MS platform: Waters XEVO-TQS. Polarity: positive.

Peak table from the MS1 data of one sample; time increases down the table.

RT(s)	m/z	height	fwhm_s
138	144.124	3.7e6	35
138	60.932	3.7e6	14
138	236.403	3.6e6	33
138	178.193	3.5e6	63
138	251.323	3.5e6	51
138	221.931	3.2e6	10
138	173.775	3.1e6	12
138	147.903	3.0e6	29
138	188.055	3.0e6	29
138	83.220	2.9e6	10
138	178.065	2.8e6	14
138	164.489	2.8e6	14
138	171.790	2.5e6	27
138	250.683	2.2e6	31
140	145.405	4.4e7	18
140	59.075	3.5e7	14
140	59.203	3.3e7	14
140	59.779	3.3e7	14
140	58.755	3.0e7	16
140	145.469	2.7e7	14
140	147.390	2.5e7	16
140	59.651	2.4e7	16
140	59.395	2.3e7	14
140	59.523	1.7e7	14
140	59.459	1.2e7	14
140	144.252	8.9e6	18
140	163.721	8.3e6	43
140	145.597	7.4e6	16
140	236.275	6.7e6	20
140	56.193	6.3e6	20
140	145.918	5.6e6	18
140	222.059	4.6e6	10
140	198.878	4.4e6	65
140	235.378	4.0e6	45
140	60.740	4.0e6	12
140	83.028	3.9e6	10
140	60.676	3.9e6	12
140	184.469	3.8e6	10
140	188.247	3.1e6	27
140	188.952	2.7e6	55
